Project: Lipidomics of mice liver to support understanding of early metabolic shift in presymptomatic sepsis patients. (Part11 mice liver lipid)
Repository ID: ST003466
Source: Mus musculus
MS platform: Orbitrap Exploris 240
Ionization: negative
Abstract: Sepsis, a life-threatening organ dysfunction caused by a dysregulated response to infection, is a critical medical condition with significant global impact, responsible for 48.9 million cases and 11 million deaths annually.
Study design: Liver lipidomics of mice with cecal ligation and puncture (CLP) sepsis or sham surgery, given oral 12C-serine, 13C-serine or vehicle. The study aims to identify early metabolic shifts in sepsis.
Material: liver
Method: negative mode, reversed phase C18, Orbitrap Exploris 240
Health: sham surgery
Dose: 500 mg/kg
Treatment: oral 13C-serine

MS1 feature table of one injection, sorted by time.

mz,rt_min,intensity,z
774.069,6.53,2.9e5,-
851.563,6.53,1.9e5,-
754.176,6.53,1.4e5,-
553.233,6.53,1.3e5,-
878.076,6.53,1.3e5,1
832.091,6.53,1.2e5,-
768.188,6.53,9.1e4,1
492.109,6.53,8.4e4,-
296.882,6.53,8.3e4,-
796.512,6.53,7.8e4,-
306.919,6.53,5.9e4,-
868.531,6.54,2.9e5,1
378.918,6.54,2.8e5,-
203.087,6.54,2.5e5,-
661.108,6.54,1.5e5,-
203.074,6.54,1.1e5,-
201.071,6.54,9.7e4,-
654.808,6.54,8.7e4,-
706.820,6.54,8.3e4,-
227.494,6.54,7.2e4,-
700.804,6.54,7.0e4,-
765.095,6.54,5.9e4,-
730.178,6.55,2.9e5,1
930.502,6.55,1.6e5,1
998.488,6.55,1.2e5,-
424.911,6.55,1.1e5,-
936.519,6.55,1.0e5,-
305.917,6.55,7.6e4,-
566.835,6.55,6.3e4,-
348.984,6.55,5.7e4,-
352.853,6.57,2.6e5,-
521.083,6.57,2.3e5,1
826.100,6.57,1.1e5,-
808.533,6.57,9.8e4,-
567.089,6.57,8.5e4,-
790.513,6.58,1.1e5,-
316.887,6.58,8.2e4,-
204.957,6.58,7.3e4,-
838.560,6.58,6.9e4,1
489.829,6.58,5.9e4,-
544.194,6.59,1.4e5,-
856.531,6.59,9.3e4,-
1066.477,6.59,7.7e4,-
590.197,6.60,1.8e5,1
248.849,6.60,1.4e5,-
570.199,6.60,1.4e5,-
228.846,6.60,9.1e4,-
573.189,6.60,7.2e4,-
219.950,6.60,5.9e4,-
508.876,6.61,2.3e5,-
322.887,6.61,7.4e4,-
576.802,6.61,7.3e4,-
644.788,6.61,5.9e4,-
384.875,6.61,5.7e4,-
310.931,6.62,3.1e5,-
887.671,6.62,1.9e5,1
931.678,6.62,1.5e5,1
418.894,6.62,7.9e4,-
446.845,6.62,7.3e4,-
605.381,6.62,7.3e4,-
586.820,6.62,6.4e4,-
778.514,6.62,6.1e4,1
530.239,6.62,5.9e4,-
560.819,6.62,5.9e4,-
597.304,6.63,3.0e5,1
600.225,6.63,2.7e5,1
571.192,6.63,2.6e5,1
563.334,6.63,2.1e5,1
248.960,6.63,2.1e5,-
343.994,6.63,1.6e5,-
576.863,6.63,1.4e5,-
246.852,6.63,1.3e5,-
519.327,6.63,1.0e5,1
531.350,6.63,1.0e5,-
485.273,6.63,9.9e4,-
610.254,6.63,9.0e4,1
644.850,6.63,8.8e4,-
246.965,6.63,8.7e4,-
531.238,6.63,8.1e4,-
544.350,6.63,7.4e4,-
250.847,6.63,7.1e4,-
272.959,6.63,6.7e4,-
530.269,6.63,5.8e4,-
529.237,6.63,5.8e4,-
514.832,6.63,5.7e4,-
421.226,6.64,2.3e5,-
545.346,6.64,1.3e5,1
514.275,6.64,1.0e5,1
486.279,6.64,8.2e4,-
289.938,6.64,7.0e4,-
554.869,6.64,6.5e4,-
624.205,6.64,6.4e4,-
514.893,6.64,6.3e4,-
366.911,6.64,6.3e4,-
599.228,6.64,6.0e4,-
294.954,6.64,6.0e4,-
592.838,6.64,5.8e4,-
334.939,6.65,6.5e4,-
274.960,6.69,1.2e5,-
815.556,6.70,2.4e5,1
877.524,6.70,1.4e5,1
737.537,6.70,8.8e4,-
254.957,6.70,8.5e4,-
1246.451,6.70,7.1e4,-
945.511,6.70,6.8e4,1
362.934,6.70,6.2e4,-
883.539,6.71,7.4e4,-
522.195,6.72,2.5e5,-
1037.494,6.72,2.3e5,-
512.166,6.72,2.3e5,1
229.874,6.72,2.0e5,-
626.253,6.72,1.9e5,-
271.921,6.72,1.3e5,-
877.215,6.72,1.1e5,1
291.200,6.72,1.1e5,-
265.148,6.72,1.0e5,-
277.184,6.72,7.8e4,-
309.173,6.72,6.4e4,-
712.492,6.73,1.1e5,-
1106.469,6.73,9.4e4,-
1132.468,6.73,8.5e4,-
1071.501,6.73,6.5e4,-
868.553,6.74,3.1e5,1
1002.506,6.74,2.4e5,-
1054.522,6.74,2.1e5,-
939.162,6.74,2.0e5,1
988.542,6.74,1.9e5,-
1032.528,6.74,1.6e5,-
727.107,6.74,1.5e5,-
203.074,6.74,1.5e5,-
728.108,6.74,1.1e5,1
978.506,6.74,1.0e5,-
993.492,6.74,1.0e5,-
225.002,6.74,7.4e4,-
203.087,6.75,3.3e5,-
1178.463,6.75,1.8e5,1
806.494,6.75,1.8e5,1
608.331,6.75,1.4e5,-
1066.484,6.75,1.1e5,1
417.207,6.75,1.0e5,-
449.312,6.75,9.5e4,-
1051.514,6.75,8.2e4,-
212.894,6.75,7.8e4,-
344.135,6.75,7.6e4,-
491.359,6.76,3.5e5,-
817.157,6.76,2.6e5,1
984.540,6.76,2.2e5,1
1041.486,6.76,2.2e5,-
855.576,6.76,1.9e5,-
1109.472,6.76,1.8e5,-
996.492,6.76,1.3e5,1
1054.458,6.76,8.7e4,-
1171.443,6.76,7.4e4,-
1001.491,6.76,7.3e4,-
853.514,6.76,7.2e4,-
730.177,6.76,7.1e4,-
1004.487,6.76,6.7e4,-
1142.492,6.76,6.0e4,-
1055.534,6.77,2.2e5,1
998.494,6.77,1.9e5,1
465.247,6.77,1.5e5,-
868.466,6.77,1.3e5,-
905.529,6.77,1.1e5,-
863.538,6.77,1.0e5,1
445.238,6.77,9.2e4,-
988.479,6.77,7.6e4,-
227.496,6.77,6.3e4,-
729.507,6.78,2.0e5,1
844.536,6.78,1.1e5,-
212.643,6.78,1.0e5,-
313.078,6.78,9.7e4,-
507.294,6.78,8.0e4,-
964.540,6.80,3.4e5,1
1117.496,6.80,1.9e5,-
1038.481,6.80,1.8e5,-
790.535,6.80,1.5e5,1
239.060,6.80,1.4e5,-
565.281,6.80,1.2e5,-
977.511,6.80,9.3e4,-
1006.482,6.80,7.1e4,-
1240.433,6.80,6.9e4,-
1148.509,6.80,6.0e4,-
900.485,6.80,5.9e4,-
607.328,6.81,3.2e5,-
1050.511,6.81,2.0e5,-
1064.480,6.81,1.7e5,-
1111.480,6.81,1.7e5,1
803.106,6.81,1.4e5,1
201.071,6.81,1.3e5,-
1042.489,6.81,1.1e5,-
879.215,6.81,7.5e4,-
1100.516,6.81,6.1e4,-
291.200,6.81,5.7e4,-
492.362,6.82,1.3e5,-
1080.522,6.82,1.2e5,-
222.985,6.82,9.1e4,-
995.493,6.82,7.4e4,-
970.493,6.83,2.6e5,1
909.520,6.83,1.7e5,-
1003.516,6.83,1.3e5,-
